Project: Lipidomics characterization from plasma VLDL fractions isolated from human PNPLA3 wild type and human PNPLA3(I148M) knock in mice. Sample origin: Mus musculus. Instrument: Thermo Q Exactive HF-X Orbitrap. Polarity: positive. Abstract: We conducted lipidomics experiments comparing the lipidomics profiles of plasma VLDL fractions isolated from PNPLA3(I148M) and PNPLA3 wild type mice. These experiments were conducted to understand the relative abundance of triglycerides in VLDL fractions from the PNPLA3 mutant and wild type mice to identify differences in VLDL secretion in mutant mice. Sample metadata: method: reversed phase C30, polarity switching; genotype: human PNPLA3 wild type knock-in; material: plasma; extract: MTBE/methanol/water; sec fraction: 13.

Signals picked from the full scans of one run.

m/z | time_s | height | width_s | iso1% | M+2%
263.187 | 915 | 1.1e5 | 5 | - | -
238.166 | 915 | 1.1e5 | 32 | - | -
343.045 | 915 | 1.0e5 | 21 | - | -
405.125 | 916 | 1.8e5 | 81 | - | -
344.047 | 916 | 1.2e5 | 6 | - | -
629.503 | 916 | 1.1e5 | 6 | - | -
275.117 | 917 | 1.1e5 | 17 | - | -
241.070 | 919 | 1.2e5 | 8 | - | -
242.161 | 919 | 1.1e5 | 13 | - | -
413.324 | 919 | 1.1e5 | 13 | - | -
668.618 | 919 | 1.1e5 | 26 | - | -
392.288 | 920 | 1.3e5 | 101 | - | -
546.286 | 920 | 1.2e5 | 28 | - | -
215.175 | 921 | 1.2e5 | 39 | - | -
233.154 | 922 | 1.2e5 | 84 | - | -
207.149 | 923 | 1.2e5 | 14 | - | -
487.361 | 924 | 1.0e5 | 44 | - | -
315.123 | 925 | 1.5e5 | 213 | - | -
356.909 | 925 | 1.4e5 | 13 | - | -
1011.907 | 925 | 1.3e5 | 5 | - | -
1072.943 | 925 | 1.2e5 | 37 | - | -
551.241 | 925 | 1.1e5 | 4 | - | -
210.099 | 925 | 1.0e5 | 15 | - | -
364.306 | 926 | 1.2e5 | 29 | - | -
665.600 | 926 | 1.1e5 | 16 | - | -
256.191 | 926 | 1.1e5 | 17 | - | -
365.192 | 926 | 1.1e5 | 11 | - | -
432.238 | 926 | 1.0e5 | 8 | - | -
293.172 | 927 | 1.5e5 | 145 | - | -
698.256 | 927 | 1.2e5 | 4 | - | -
216.146 | 928 | 1.2e5 | 28 | - | -
211.093 | 929 | 1.6e5 | 227 | - | -
800.618 | 929 | 1.5e5 | 11 | - | -
266.138 | 929 | 1.1e5 | 15 | - | -
414.270 | 929 | 1.1e5 | 8 | - | -
381.150 | 930 | 1.2e5 | 23 | - | -
610.542 | 933 | 1.8e5 | 5 | - | -
595.524 | 933 | 1.1e5 | 12 | - | -
428.389 | 934 | 1.3e5 | 15 | - | -
235.192 | 934 | 1.2e5 | 59 | - | -
309.167 | 935 | 1.0e5 | 5 | - | -
641.512 | 936 | 1.9e5 | 7 | - | -
230.175 | 936 | 1.1e5 | 23 | - | -
337.198 | 936 | 1.0e5 | 11 | - | -
224.150 | 936 | 1.5e5 | 264 | - | -
429.319 | 936 | 1.2e5 | 39 | - | -
578.571 | 936 | 1.1e5 | 29 | - | -
253.178 | 936 | 1.0e5 | 6 | - | -
1011.907 | 937 | 3.4e5 | 11 | 56 | -
228.117 | 937 | 1.2e5 | 43 | - | -
306.031 | 937 | 1.2e5 | 22 | - | -
203.150 | 937 | 1.1e5 | 35 | - | -
313.996 | 937 | 1.1e5 | 20 | - | -
1033.889 | 938 | 1.7e5 | 13 | 62 | -
723.516 | 938 | 1.2e5 | 41 | - | -
302.305 | 938 | 1.0e5 | 27 | - | -
267.193 | 939 | 1.2e5 | 68 | - | -
521.455 | 939 | 1.1e5 | 12 | - | -
255.145 | 940 | 1.5e5 | 62 | - | -
364.305 | 940 | 1.2e5 | 9 | - | -
263.187 | 940 | 1.1e5 | 9 | - | -
305.029 | 940 | 1.1e5 | 11 | - | -
430.364 | 940 | 1.0e5 | 11 | - | -
211.144 | 941 | 1.1e5 | 18 | - | -
216.159 | 942 | 1.3e5 | 28 | - | -
270.156 | 942 | 1.0e5 | 21 | - | -
207.149 | 943 | 1.1e5 | 32 | - | -
302.234 | 943 | 1.1e5 | 12 | - | -
246.243 | 944 | 1.2e5 | 17 | - | -
238.166 | 944 | 1.1e5 | 14 | - | -
222.171 | 944 | 1.0e5 | 9 | - | -
605.599 | 944 | 1.4e5 | 51 | - | -
356.909 | 945 | 1.2e5 | 34 | - | -
228.146 | 945 | 1.0e5 | 6 | - | -
337.198 | 946 | 1.0e5 | 8 | - | -
641.598 | 947 | 3.7e5 | 10 | 60 | -
730.661 | 947 | 1.0e5 | 7 | - | -
621.630 | 948 | 2.1e5 | 9 | - | -
307.249 | 948 | 1.3e5 | 114 | - | -
279.158 | 948 | 1.2e5 | 105 | - | -
302.234 | 948 | 1.2e5 | 43 | - | -
212.176 | 948 | 1.2e5 | 9 | - | -
643.611 | 950 | 2.0e5 | 10 | - | -
372.280 | 950 | 1.3e5 | 11 | - | -
437.193 | 950 | 1.2e5 | 28 | - | -
1001.907 | 950 | 1.1e5 | 13 | - | -
222.135 | 950 | 1.1e5 | 75 | - | -
263.187 | 950 | 1.1e5 | 12 | - | -
256.191 | 950 | 1.0e5 | 9 | - | -
632.583 | 951 | 1.7e5 | 8 | - | -
294.228 | 951 | 1.3e5 | 12 | - | -
261.196 | 951 | 1.3e5 | 12 | - | -
353.193 | 951 | 1.2e5 | 21 | - | -
277.202 | 951 | 1.2e5 | 6 | - | -
229.105 | 951 | 1.2e5 | 44 | - | -
278.160 | 951 | 1.1e5 | 9 | - | -
476.307 | 951 | 1.1e5 | 4 | - | -
309.167 | 951 | 1.0e5 | 10 | - | -
726.609 | 952 | 1.3e5 | 5 | - | -
751.633 | 952 | 1.1e5 | 24 | - | -
811.669 | 952 | 2.0e5 | 12 | - | -
224.939 | 952 | 1.1e5 | 51 | - | -
748.522 | 953 | 1.3e5 | 12 | - | -
225.196 | 953 | 1.2e5 | 10 | - | -
299.258 | 954 | 2.7e5 | 5 | - | -
786.685 | 954 | 1.6e5 | 30 | - | -
637.625 | 954 | 1.4e5 | 83 | - | -
759.674 | 954 | 1.4e5 | 6 | - | -
546.286 | 954 | 1.3e5 | 50 | - | -
248.187 | 954 | 1.3e5 | 12 | - | -
747.524 | 954 | 1.2e5 | 12 | - | -
725.689 | 954 | 1.1e5 | 7 | - | -
282.118 | 954 | 1.1e5 | 18 | - | -
307.188 | 954 | 1.1e5 | 9 | - | -
228.146 | 954 | 1.1e5 | 9 | - | -
346.333 | 955 | 2.8e5 | 6 | - | -
570.548 | 955 | 2.4e5 | 6 | - | -
311.256 | 955 | 1.8e5 | 151 | - | -
414.270 | 955 | 1.6e5 | 80 | - | -
512.301 | 955 | 1.6e5 | 125 | - | -
390.298 | 955 | 1.2e5 | 7 | - | -
604.580 | 955 | 1.2e5 | 4 | - | -
211.144 | 955 | 1.1e5 | 4 | - | -
294.939 | 956 | 1.6e5 | 122 | - | -
578.571 | 957 | 1.0e5 | 17 | - | -
339.214 | 958 | 1.3e5 | 81 | - | -
249.146 | 958 | 1.1e5 | 9 | - | -
243.156 | 959 | 2.3e5 | 740 | - | -
488.504 | 959 | 1.3e5 | 16 | - | -
578.661 | 960 | 1.6e5 | 6 | - | -
496.385 | 960 | 1.3e5 | 59 | - | -
221.101 | 960 | 1.0e5 | 15 | - | -
305.157 | 960 | 1.0e5 | 9 | - | -
245.172 | 961 | 1.7e5 | 164 | - | -
211.144 | 961 | 1.1e5 | 14 | - | -
476.307 | 961 | 1.1e5 | 14 | - | -
296.207 | 961 | 1.1e5 | 10 | - | -
335.219 | 961 | 1.1e5 | 18 | - | -
240.153 | 962 | 1.3e5 | 52 | - | -
339.052 | 962 | 1.3e5 | 60 | - | -
240.181 | 962 | 1.2e5 | 19 | - | -
204.124 | 962 | 1.1e5 | 12 | - | -
216.146 | 963 | 1.3e5 | 11 | - | -
475.463 | 963 | 1.1e5 | 16 | - | -
212.176 | 963 | 1.1e5 | 6 | - | -
228.117 | 964 | 1.2e5 | 9 | - | -
321.264 | 964 | 1.1e5 | 18 | - | -
405.126 | 965 | 1.5e5 | 93 | - | -
230.175 | 965 | 1.2e5 | 14 | - | -
272.970 | 965 | 1.1e5 | 4 | - | -
343.045 | 966 | 1.3e5 | 19 | - | -
222.135 | 966 | 1.1e5 | 11 | - | -
282.118 | 966 | 1.1e5 | 7 | - | -
266.138 | 966 | 1.0e5 | 20 | - | -
535.502 | 967 | 2.1e5 | 247 | 42 | -
421.352 | 967 | 1.4e5 | 182 | - | -
668.618 | 967 | 1.3e5 | 83 | - | -
265.177 | 967 | 1.1e5 | 9 | - | -
243.019 | 968 | 1.5e5 | 79 | - | -
430.364 | 968 | 1.2e5 | 25 | - | -
238.166 | 968 | 1.1e5 | 30 | - | -
587.550 | 969 | 4.5e5 | 10 | 53 | -
887.267 | 969 | 1.5e5 | 4 | - | -
378.321 | 969 | 1.1e5 | 14 | - | -
365.193 | 969 | 1.1e5 | 5 | - | -
859.252 | 970 | 3.4e5 | 6 | 79 | 63
340.332 | 971 | 1.2e5 | 33 | - | -
302.305 | 971 | 1.0e5 | 19 | - | -
566.571 | 972 | 2.2e5 | 10 | - | -
294.228 | 972 | 1.3e5 | 17 | - | -
585.477 | 972 | 1.2e5 | 33 | - | -
221.101 | 972 | 1.2e5 | 5 | - | -
390.298 | 972 | 1.1e5 | 8 | - | -
689.644 | 972 | 1.0e5 | 17 | - | -
510.403 | 973 | 1.0e5 | 4 | - | -
723.514 | 974 | 1.3e5 | 10 | - | -
790.589 | 974 | 1.3e5 | 30 | - | -
335.219 | 974 | 1.1e5 | 10 | - | -
233.154 | 974 | 1.1e5 | 31 | - | -
534.544 | 974 | 1.0e5 | 12 | - | -
679.635 | 975 | 1.3e5 | 12 | - | -
204.124 | 975 | 1.2e5 | 11 | - | -
228.146 | 975 | 1.2e5 | 24 | - | -
293.197 | 975 | 1.1e5 | 11 | - | -
432.238 | 975 | 1.1e5 | 12 | - | -
344.047 | 975 | 1.1e5 | 19 | - | -
663.580 | 975 | 1.1e5 | 6 | - | -
291.254 | 976 | 1.4e5 | 143 | - | -
207.149 | 976 | 1.0e5 | 12 | - | -
244.140 | 977 | 1.6e5 | 161 | - | -
230.175 | 977 | 1.2e5 | 4 | - | -
251.223 | 977 | 1.1e5 | 18 | - | -
216.160 | 977 | 1.0e5 | 18 | - | -
225.160 | 978 | 1.0e5 | 11 | - | -
235.192 | 980 | 1.3e5 | 64 | - | -
712.609 | 981 | 2.0e5 | 11 | - | -
282.118 | 981 | 1.2e5 | 4 | - | -
211.144 | 981 | 1.1e5 | 6 | - | -
263.187 | 981 | 1.1e5 | 26 | - | -
717.563 | 982 | 1.9e5 | 11 | - | -
240.181 | 982 | 1.3e5 | 26 | - | -
309.167 | 982 | 1.2e5 | 14 | - | -
203.150 | 982 | 1.1e5 | 15 | - | -
228.117 | 982 | 1.0e5 | 11 | - | -
274.201 | 983 | 1.5e5 | 79 | - | -
305.157 | 983 | 1.3e5 | 17 | - | -
534.544 | 983 | 1.2e5 | 11 | - | -
541.451 | 983 | 1.4e5 | 89 | - | -
226.012 | 984 | 1.7e5 | 263 | - | -
246.120 | 985 | 1.2e5 | 11 | - | -
369.351 | 986 | 1.8e5 | 8 | - | -
339.214 | 986 | 1.3e5 | 11 | - | -
201.123 | 986 | 1.0e5 | 15 | - | -
588.557 | 987 | 2.6e5 | 11 | - | -
506.473 | 988 | 3.4e5 | 13 | 45 | -
343.246 | 988 | 1.1e5 | 11 | - | -
301.126 | 988 | 1.1e5 | 7 | - | -
309.167 | 988 | 1.1e5 | 25 | - | -
272.186 | 988 | 1.0e5 | 9 | - | -
331.209 | 989 | 1.6e5 | 198 | - | -
293.209 | 989 | 1.3e5 | 93 | - | -
211.144 | 989 | 1.1e5 | 9 | - | -
321.240 | 990 | 1.1e5 | 13 | - | -
665.599 | 990 | 1.4e5 | 55 | - | -
409.255 | 991 | 1.2e5 | 33 | - | -
271.177 | 991 | 1.1e5 | 25 | - | -
505.510 | 992 | 4.7e5 | 199 | - | -
338.217 | 992 | 1.6e5 | 222 | - | -
790.590 | 992 | 1.5e5 | 27 | - | -
281.234 | 992 | 1.3e5 | 11 | - | -
204.124 | 992 | 1.3e5 | 10 | - | -
272.970 | 992 | 1.3e5 | 4 | - | -
407.335 | 992 | 1.2e5 | 22 | - | -
207.149 | 992 | 1.1e5 | 12 | - | -
263.149 | 992 | 1.1e5 | 14 | - | -
281.160 | 992 | 1.1e5 | 21 | - | -
648.572 | 993 | 3.8e5 | 10 | 47 | -
228.117 | 993 | 1.3e5 | 5 | - | -
430.364 | 993 | 1.1e5 | 10 | - | -
293.197 | 993 | 1.0e5 | 8 | - | -
321.264 | 993 | 1.0e5 | 16 | - | -
366.139 | 994 | 1.4e5 | 23 | - | -
356.909 | 994 | 1.2e5 | 20 | - | -
270.156 | 994 | 1.2e5 | 60 | - | -
637.625 | 994 | 1.2e5 | 12 | - | -
240.171 | 995 | 1.2e5 | 68 | - | -
302.234 | 996 | 1.2e5 | 5 | - | -
203.150 | 996 | 1.2e5 | 8 | - | -
307.249 | 997 | 1.4e5 | 64 | - | -
679.635 | 997 | 1.3e5 | 63 | - | -
610.519 | 998 | 1.9e5 | 9 | - | -
216.160 | 998 | 1.1e5 | 8 | - | -
633.630 | 999 | 1.2e5 | 11 | - | -
256.191 | 999 | 1.1e5 | 27 | - | -
230.175 | 999 | 1.5e5 | 27 | - | -
258.156 | 999 | 1.4e5 | 160 | - | -
339.214 | 999 | 1.2e5 | 9 | - | -
294.228 | 999 | 1.0e5 | 12 | - | -
282.117 | 1000 | 1.3e5 | 14 | - | -
987.893 | 1000 | 1.1e5 | 6 | - | -
667.663 | 1000 | 1.1e5 | 15 | - | -
638.573 | 1001 | 2.3e5 | 4 | - | -
213.171 | 1001 | 1.7e5 | 294 | - | -
578.571 | 1001 | 1.5e5 | 85 | - | -
313.996 | 1001 | 1.4e5 | 57 | - | -
240.190 | 1001 | 1.4e5 | 54 | - | -
343.246 | 1001 | 1.3e5 | 10 | - | -
740.579 | 1001 | 1.2e5 | 26 | - | -
271.176 | 1001 | 1.2e5 | 51 | - | -
340.332 | 1001 | 1.2e5 | 24 | - | -
201.123 | 1001 | 1.0e5 | 15 | - | -
1001.905 | 1001 | 1.0e5 | 17 | - | -
790.652 | 1002 | 2.8e5 | 9 | 56 | -
255.145 | 1002 | 1.4e5 | 48 | - | -
643.527 | 1002 | 1.3e5 | 4 | - | -
550.539 | 1002 | 1.2e5 | 8 | - | -
413.324 | 1002 | 1.1e5 | 27 | - | -
251.223 | 1002 | 1.1e5 | 20 | - | -
277.202 | 1002 | 1.0e5 | 13 | - | -
228.146 | 1003 | 1.4e5 | 58 | - | -
769.596 | 1004 | 4.5e5 | 12 | 45 | -
795.611 | 1004 | 2.1e5 | 7 | 64 | -
220.935 | 1004 | 1.4e5 | 161 | - | -
503.494 | 1005 | 1.6e5 | 93 | - | -
233.154 | 1005 | 1.0e5 | 9 | - | -
409.198 | 1006 | 1.8e5 | 31 | - | -
601.472 | 1006 | 1.3e5 | 10 | - | -
291.254 | 1007 | 1.3e5 | 21 | - | -
215.175 | 1007 | 1.2e5 | 19 | - | -
339.214 | 1007 | 1.1e5 | 11 | - | -
249.146 | 1007 | 1.0e5 | 14 | - | -
293.209 | 1007 | 1.4e5 | 30 | - | -
406.293 | 1007 | 1.0e5 | 7 | - | -
372.280 | 1008 | 1.4e5 | 75 | - | -
263.187 | 1008 | 1.1e5 | 22 | - | -
335.255 | 1008 | 1.0e5 | 16 | - | -
589.604 | 1008 | 1.0e5 | 8 | - | -
337.160 | 1009 | 1.1e5 | 13 | - | -
207.149 | 1009 | 1.1e5 | 5 | - | -
663.581 | 1009 | 1.0e5 | 7 | - | -
506.513 | 1010 | 2.0e5 | 139 | - | -
323.183 | 1010 | 1.5e5 | 154 | - | -
726.612 | 1010 | 1.4e5 | 20 | - | -
437.193 | 1010 | 1.3e5 | 28 | - | -
378.321 | 1010 | 1.3e5 | 43 | - | -
489.478 | 1010 | 1.2e5 | 14 | - | -
259.152 | 1010 | 1.2e5 | 12 | - | -
335.219 | 1010 | 1.1e5 | 34 | - | -
275.147 | 1010 | 1.1e5 | 7 | - | -
238.166 | 1010 | 1.1e5 | 15 | - | -
283.070 | 1010 | 1.0e5 | 4 | - | -
770.690 | 1011 | 1.7e5 | 29 | - | -
637.625 | 1011 | 1.5e5 | 31 | - | -
429.319 | 1011 | 1.4e5 | 49 | - | -
619.597 | 1011 | 1.4e5 | 29 | - | -
360.324 | 1011 | 1.2e5 | 20 | - | -
302.234 | 1011 | 1.1e5 | 14 | - | -
487.361 | 1011 | 1.0e5 | 4 | - | -
751.633 | 1012 | 1.4e5 | 11 | - | -
281.160 | 1012 | 1.1e5 | 14 | - | -
321.240 | 1012 | 1.0e5 | 6 | - | -
216.146 | 1013 | 1.3e5 | 12 | - | -
381.150 | 1013 | 1.2e5 | 65 | - | -
633.629 | 1013 | 1.2e5 | 6 | - | -
341.230 | 1013 | 1.0e5 | 13 | - | -
420.332 | 1014 | 1.5e5 | 57 | - | -
204.124 | 1014 | 1.2e5 | 17 | - | -
225.160 | 1014 | 1.1e5 | 5 | - | -
313.162 | 1015 | 1.5e5 | 68 | - | -
665.599 | 1015 | 1.6e5 | 21 | - | -
266.138 | 1015 | 1.2e5 | 9 | - | -
221.101 | 1016 | 1.5e5 | 34 | - | -
323.219 | 1016 | 1.5e5 | 332 | - | -
432.238 | 1016 | 1.5e5 | 19 | - | -
294.228 | 1016 | 1.1e5 | 8 | - | -
353.230 | 1016 | 1.1e5 | 7 | - | -
419.315 | 1016 | 1.0e5 | 11 | - | -
295.224 | 1017 | 1.8e5 | 199 | - | -
297.203 | 1017 | 1.7e5 | 310 | - | -
256.087 | 1017 | 1.3e5 | 39 | - | -
340.332 | 1017 | 1.3e5 | 15 | - | -
689.644 | 1017 | 1.1e5 | 8 | - | -
933.271 | 1018 | 2.4e5 | 4 | - | -
337.138 | 1018 | 1.7e5 | 80 | - | -
786.686 | 1018 | 1.6e5 | 55 | - | -
959.285 | 1018 | 1.6e5 | 4 | - | -
240.153 | 1018 | 1.4e5 | 54 | - | -
381.340 | 1018 | 1.4e5 | 93 | - | -
219.086 | 1018 | 1.3e5 | 122 | - | -
934.272 | 1019 | 2.3e5 | 5 | 92 | -
356.909 | 1019 | 1.1e5 | 12 | - | -
747.524 | 1019 | 1.1e5 | 7 | - | -
497.425 | 1020 | 1.4e5 | 100 | - | -
751.632 | 1020 | 1.4e5 | 4 | - | -
341.157 | 1020 | 1.3e5 | 11 | - | -
216.159 | 1020 | 1.2e5 | 17 | - | -
282.118 | 1020 | 1.2e5 | 36 | - | -
212.176 | 1020 | 1.2e5 | 10 | - | -
240.181 | 1020 | 1.2e5 | 15 | - | -
343.246 | 1020 | 1.2e5 | 11 | - | -
243.019 | 1021 | 1.5e5 | 36 | - | -
703.540 | 1021 | 1.5e5 | 36 | - | -
437.193 | 1021 | 1.3e5 | 5 | - | -
748.522 | 1021 | 1.2e5 | 9 | - | -
281.233 | 1022 | 1.4e5 | 15 | - | -
327.202 | 1022 | 1.1e5 | 13 | - | -
395.355 | 1023 | 2.8e5 | 7 | - | -
366.140 | 1023 | 1.6e5 | 25 | - | -
240.171 | 1023 | 1.5e5 | 14 | - | -
726.612 | 1023 | 1.4e5 | 5 | - | -
321.264 | 1023 | 1.4e5 | 40 | - | -
409.372 | 1023 | 1.3e5 | 37 | - | -
224.941 | 1023 | 1.2e5 | 39 | - | -
240.190 | 1024 | 1.1e5 | 27 | - | -
743.680 | 1025 | 1.1e5 | 12 | - | -
939.849 | 1026 | 4.6e5 | 7 | 67 | -
563.444 | 1026 | 3.5e5 | 11 | 35 | -
558.489 | 1026 | 3.4e5 | 10 | 54 | -
729.688 | 1026 | 3.0e5 | 7 | 50 | -
754.696 | 1026 | 1.8e5 | 7 | - | -
542.427 | 1026 | 1.6e5 | 161 | - | -
727.682 | 1026 | 1.6e5 | 4 | - | -
246.120 | 1026 | 1.3e5 | 59 | - | -
228.117 | 1026 | 1.3e5 | 14 | - | -
737.725 | 1026 | 1.1e5 | 4 | - | -
667.663 | 1026 | 1.1e5 | 8 | - | -
782.725 | 1026 | 1.1e5 | 3 | - | -
267.144 | 1026 | 1.1e5 | 9 | - | -
246.243 | 1026 | 1.0e5 | 6 | - | -
333.240 | 1028 | 1.5e5 | 215 | - | -
241.070 | 1028 | 1.4e5 | 126 | - | -
263.149 | 1028 | 1.0e5 | 8 | - | -
381.340 | 1029 | 1.2e5 | 7 | - | -
373.183 | 1029 | 1.2e5 | 12 | - | -
238.166 | 1029 | 1.2e5 | 24 | - | -
713.657 | 1030 | 2.0e5 | 100 | - | -
549.484 | 1030 | 1.9e5 | 16 | - | -
409.255 | 1030 | 1.4e5 | 24 | - | -
295.213 | 1030 | 1.3e5 | 71 | - | -
240.171 | 1030 | 1.3e5 | 15 | - | -
